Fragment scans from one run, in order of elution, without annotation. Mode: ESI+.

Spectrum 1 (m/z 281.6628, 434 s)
mzs = np.array([104.105,112.990,118.918,124.999,130.953,131.002,135.921,136.908,136.928,149.010,154.942,162.946,163.018,172.951,180.114,180.957,182.975,184.073,185.078,190.960,192.958,198.967,210.966,214.968,216.979,228.979,236.983,244.024])
intensities = np.array([25.3,21.4,10.3,28.1,6.4,17.0,5.1,4.6,41.7,12.7,29.0,13.7,8.5,19.4,4.3,21.8,4.1,100.0,6.4,46.9,10.8,29.5,7.2,4.5,56.2,12.0,5.7,4.7])

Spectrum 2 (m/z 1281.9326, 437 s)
mzs = np.array([104.106,184.072,185.075,524.369,525.372,526.372,758.568,759.573,760.579,1281.936])
intensities = np.array([4.6,100.0,5.6,37.2,10.2,2.0,29.6,13.4,4.7,8.6])

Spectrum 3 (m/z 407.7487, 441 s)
mzs = np.array([86.094,102.088,104.109,125.001,158.987,163.013,167.005,169.018,170.992,174.985,176.984,184.072,185.005,185.074,187.003,189.005,190.997,193.019,199.000,203.016,225.045,258.002,262.253,264.265,265.270,283.270,334.160,335.167])
intensities = np.array([6.1,5.8,5.0,8.1,4.8,19.4,6.6,4.9,5.9,10.9,5.8,100.0,4.8,7.4,7.0,16.1,14.2,5.4,5.1,6.1,5.5,5.8,6.1,16.9,16.2,4.8,7.0,9.2])

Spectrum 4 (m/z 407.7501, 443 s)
mzs = np.array([86.096,124.997,126.001,140.979,144.990,154.999,162.995,163.015,170.991,174.988,176.984,181.019,184.071,185.010,185.069,189.004,190.996,201.004,203.021,226.040,258.003,262.255,264.263,265.271,305.029,334.166,335.166,337.154])
intensities = np.array([9.5,9.6,5.0,5.7,4.5,3.1,4.2,16.1,3.3,9.2,3.4,7.1,100.0,3.5,3.6,3.2,5.5,4.8,3.8,3.4,6.8,11.4,14.2,3.6,3.2,6.3,6.3,3.5])

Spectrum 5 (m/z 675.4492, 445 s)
mzs = np.array([85.058,87.041,89.059,99.079,101.056,116.080,129.090,133.085,143.103,147.100,157.119,161.115,173.116,177.089,177.110,184.070,185.076,191.122,205.139,213.106,215.161,235.159,249.163,259.138,417.257,475.288,478.325,480.303])
intensities = np.array([7.0,9.7,13.3,6.0,12.9,6.1,14.8,68.5,15.4,15.6,5.6,7.2,9.3,6.7,21.6,100.0,12.6,12.3,10.3,10.9,5.8,6.8,15.3,6.6,10.1,7.0,11.2,5.8])

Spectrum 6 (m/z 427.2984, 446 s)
mzs = np.array([97.099,98.978,142.997,148.975,162.947,163.011,177.087,184.073,187.075,198.966,199.009,205.048,216.975,258.036,263.234,264.258,313.199,319.201,320.192,337.202,343.191,419.242,427.299])
intensities = np.array([4.3,4.4,6.1,4.2,4.3,14.1,5.7,18.6,4.6,7.7,4.4,4.9,6.8,5.4,5.5,9.1,9.0,8.9,4.5,14.3,5.5,4.4,100.0])

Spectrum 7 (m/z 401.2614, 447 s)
mzs = np.array([86.092,115.966,123.082,124.996,133.971,135.972,149.986,151.071,163.013,169.083,182.026,184.068,185.069,197.079,216.976,247.924,313.205,317.199,319.193,320.191,330.199,331.209,332.214,337.198,338.204,339.216,355.212,399.300])
intensities = np.array([11.0,6.7,10.3,24.9,6.1,6.0,8.5,7.4,16.8,14.0,11.4,43.8,9.4,13.0,9.3,6.2,15.0,7.0,58.2,21.3,6.7,36.4,7.5,100.0,24.7,7.1,6.6,12.9])

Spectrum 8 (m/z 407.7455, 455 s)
mzs = np.array([86.093,98.986,124.998,130.999,140.982,142.981,145.012,157.014,163.012,170.992,174.987,184.069,185.011,185.079,189.002,190.992,193.049,199.024,201.006,203.019,213.032,217.024,258.009,262.255,264.263,265.263,334.164,335.170])
intensities = np.array([6.4,7.7,25.3,9.7,11.2,5.8,5.3,9.6,20.4,8.5,11.0,100.0,6.4,7.4,15.4,7.5,5.3,6.9,6.0,6.0,6.2,7.8,6.3,8.3,23.7,11.4,13.6,9.5])

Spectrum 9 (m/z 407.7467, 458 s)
mzs = np.array([86.093,124.996,130.999,146.996,149.009,152.995,163.012,170.994,174.989,176.981,181.019,184.070,185.004,185.078,189.001,190.999,199.026,201.004,203.015,205.015,239.051,253.064,258.008,262.249,264.266,333.145,334.162,335.169])
intensities = np.array([6.9,17.6,5.0,5.7,5.5,5.0,25.8,5.9,12.2,6.8,4.7,100.0,9.3,5.2,12.1,7.6,5.2,8.5,6.8,6.8,6.5,6.2,4.8,9.3,41.7,5.0,16.3,7.8])

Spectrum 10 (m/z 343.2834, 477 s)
mzs = np.array([86.092,96.082,98.982,124.997,150.062,182.081,184.071,185.073,186.070,236.224,240.235,256.262,264.264,265.270])
intensities = np.array([3.4,2.7,6.8,11.0,2.5,2.6,100.0,5.8,2.8,2.4,2.5,5.5,49.7,8.8])

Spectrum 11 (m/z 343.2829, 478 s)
mzs = np.array([82.066,86.094,94.064,98.984,124.998,164.982,184.028,184.071,185.075,264.265,265.267,285.089])
intensities = np.array([2.2,2.6,3.2,3.6,17.7,2.2,2.5,100.0,3.2,49.9,11.8,2.4])

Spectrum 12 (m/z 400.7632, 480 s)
mzs = np.array([86.095,104.102,115.964,123.078,124.997,151.072,169.084,184.031,184.071,185.076,186.076,194.009,197.054,197.078,236.054,250.256,255.005,256.022,258.002,262.252,264.265,273.016,273.999,277.978,319.191,320.190,337.204,338.204])
intensities = np.array([3.4,3.6,2.7,8.7,14.3,3.6,10.6,3.6,100.0,3.5,3.3,3.1,2.9,9.9,6.0,2.8,2.7,3.0,4.7,3.2,7.2,2.8,4.5,3.0,4.9,3.2,15.2,4.1])

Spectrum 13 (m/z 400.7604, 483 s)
mzs = np.array([86.095,95.084,102.090,124.998,158.006,170.989,181.030,184.032,184.070,185.074,214.932,220.021,222.037,222.964,234.040,236.051,239.996,255.002,255.997,259.996,264.262,265.271,273.012,273.995,274.991,293.148,319.184,337.199])
intensities = np.array([6.7,3.1,4.4,14.3,2.8,2.5,2.9,4.5,100.0,9.1,3.9,3.1,4.9,3.7,3.3,3.3,2.5,3.6,2.8,2.6,7.8,2.6,2.6,3.1,2.7,2.5,3.5,14.9])

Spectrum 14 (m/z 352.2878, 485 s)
mzs = np.array([86.095,98.983,124.997,184.071,185.073,256.264,264.265,265.270])
intensities = np.array([2.2,2.3,18.1,100.0,4.0,3.0,65.0,12.8])

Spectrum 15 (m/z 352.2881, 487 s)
mzs = np.array([86.096,98.980,124.997,184.071,185.072,236.232,256.259,264.266,265.269])
intensities = np.array([2.7,2.5,17.7,100.0,4.7,2.2,4.2,66.7,11.6])

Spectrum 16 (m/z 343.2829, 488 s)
mzs = np.array([86.096,98.983,104.106,124.998,166.054,184.071,185.073,186.078,264.266,265.267])
intensities = np.array([8.6,3.5,4.4,19.1,2.1,100.0,5.9,2.9,37.0,13.3])

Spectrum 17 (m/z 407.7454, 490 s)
mzs = np.array([86.093,104.107,124.997,140.982,142.998,147.111,155.004,163.013,165.016,170.989,181.055,184.070,185.012,185.077,189.000,198.225,203.019,224.047,240.102,256.018,258.001,262.248,264.264,265.266,273.994,300.019,334.166,335.149])
intensities = np.array([10.6,6.2,19.4,8.7,5.4,5.1,5.6,24.2,5.4,7.5,7.0,100.0,6.5,5.4,10.1,4.7,13.2,4.9,6.1,4.7,5.3,6.1,40.9,12.8,5.6,5.4,6.5,5.8])

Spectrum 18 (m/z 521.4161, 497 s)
mzs = np.array([104.105,111.040,121.064,123.077,149.057,151.072,167.069,168.072,169.049,169.077,177.053,184.071,195.065,196.067,197.076,213.075,214.075,223.055,223.130,224.059,224.132,241.069,251.125,252.129,297.132,465.242,467.257,468.267])
intensities = np.array([11.2,6.0,13.2,5.6,24.6,15.3,100.0,18.8,13.9,6.2,5.6,90.2,34.9,14.0,14.9,17.2,8.0,27.8,31.9,8.6,5.7,30.4,71.3,15.6,7.4,17.6,30.4,8.4])

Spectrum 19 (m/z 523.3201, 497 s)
mzs = np.array([184.070,185.075,465.238,467.258,468.263,521.305,523.321])
intensities = np.array([5.6,0.5,1.6,5.6,1.8,15.4,100.0])

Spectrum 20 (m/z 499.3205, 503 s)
mzs = np.array([95.050,104.102,140.065,149.057,151.039,151.075,165.054,167.069,169.049,179.033,179.067,180.036,184.069,193.048,194.060,195.064,197.084,211.054,213.078,221.042,222.044,223.056,239.052,241.070,251.127,267.120,269.120,497.284])
intensities = np.array([7.2,11.2,10.0,24.2,13.3,22.2,6.9,25.2,22.7,53.6,9.4,11.7,46.8,14.9,8.4,74.9,8.3,14.5,15.2,100.0,21.3,25.7,7.5,16.2,15.9,6.5,6.2,15.9])

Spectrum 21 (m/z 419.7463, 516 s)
mzs = np.array([86.095,125.000,130.997,140.982,153.986,154.997,157.012,163.013,167.000,169.010,170.994,171.029,174.990,176.992,181.026,183.026,184.071,185.005,189.002,190.999,191.030,201.000,203.022,213.016,215.021,223.025,225.038,229.033])
intensities = np.array([21.2,33.2,10.3,13.7,10.0,16.6,20.8,41.1,17.4,15.4,16.6,8.7,24.5,11.8,9.2,8.6,100.0,10.7,30.4,19.0,10.1,13.6,11.8,12.7,9.0,8.8,10.6,12.1])

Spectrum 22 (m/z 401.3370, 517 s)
mzs = np.array([95.083,97.063,98.962,104.076,115.967,121.098,133.972,137.094,147.115,149.094,157.103,159.113,175.112,177.124,180.969,184.045,184.071,187.134,216.021,229.155,233.966,253.193,264.260,287.279,337.202,355.966,383.332,384.334])
intensities = np.array([8.7,25.4,7.0,5.9,7.5,13.3,10.6,6.6,6.4,12.0,6.2,12.0,8.3,31.6,10.3,7.6,100.0,5.9,6.8,6.2,5.8,6.2,6.1,6.1,10.9,6.7,23.1,10.5])

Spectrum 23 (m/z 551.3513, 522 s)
mzs = np.array([95.083,166.098,184.071,376.169,493.267,495.289,496.252,549.336,551.352])
intensities = np.array([2.0,1.8,1.9,1.6,2.4,6.4,1.9,10.1,100.0])

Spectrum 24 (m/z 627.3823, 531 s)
mzs = np.array([161.063,173.011,184.075,204.081,224.066,231.059,233.078,247.053,249.069,266.066,277.138,279.151,293.063,303.116,305.135,321.131,349.133,355.035,355.066,478.003,569.308,571.317,624.032,625.366,627.384])
intensities = np.array([2.5,1.9,3.4,2.2,2.1,1.8,2.2,3.4,2.5,2.3,2.1,2.5,3.1,3.1,2.8,2.4,1.8,1.8,3.1,2.2,2.1,5.1,10.0,21.4,100.0])

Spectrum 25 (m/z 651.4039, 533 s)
mzs = np.array([184.071,185.074,186.077,279.154,521.265,539.277,593.320,594.327,595.342,596.347,597.350,649.390,651.403])
intensities = np.array([11.3,2.3,0.6,0.8,1.1,0.6,0.8,0.6,7.4,2.8,0.5,8.7,100.0])

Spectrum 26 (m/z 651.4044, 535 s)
mzs = np.array([86.098,89.056,184.072,185.072,186.078,371.167,519.248,521.264,522.265,539.280,593.327,594.335,595.341,596.345,649.387,651.404])
intensities = np.array([0.7,0.5,14.4,2.4,0.7,0.8,0.9,1.3,0.6,0.7,1.8,0.5,8.2,2.0,16.3,100.0])

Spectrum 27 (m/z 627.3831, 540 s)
mzs = np.array([175.148,231.062,253.123,264.123,264.266,277.069,277.141,277.172,278.072,305.147,478.332,497.247,516.251,569.283,571.315,572.323,624.032,625.029,625.372,627.381])
intensities = np.array([1.1,2.8,1.1,1.1,1.4,2.0,3.3,1.4,1.1,1.6,1.1,1.5,1.1,1.1,6.7,2.1,6.0,1.2,4.6,100.0])

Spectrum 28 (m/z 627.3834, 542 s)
mzs = np.array([144.101,172.994,177.115,184.072,237.084,249.142,478.978,569.301,570.308,571.264,571.325,572.324,624.034,625.036,625.293,625.366,627.382])
intensities = np.array([2.2,2.4,2.2,4.4,2.5,3.5,2.3,2.1,2.2,2.6,12.1,3.2,18.3,2.6,2.2,4.8,100.0])

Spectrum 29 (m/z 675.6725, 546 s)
mzs = np.array([111.114,114.089,135.115,149.130,156.136,163.146,184.071,185.073,303.302,321.312,322.314,338.338,339.342])
intensities = np.array([2.2,2.2,3.4,2.9,2.6,2.4,100.0,6.7,7.3,10.7,2.2,36.0,8.6])

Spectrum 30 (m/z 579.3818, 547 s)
mzs = np.array([393.180,409.193,411.196,465.241,466.247,467.159,467.258,468.260,469.247,521.306,523.316,524.322,577.291,577.369,579.383])
intensities = np.array([0.9,0.5,1.3,3.9,1.7,0.5,14.4,3.1,0.6,0.8,3.6,1.5,0.8,12.1,100.0])

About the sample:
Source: Homo sapiens
Acquired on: maXis
Material: plasma
Title: S aureus infection biomarkers
Tags: GNPS, Metabolomics, plasma, human
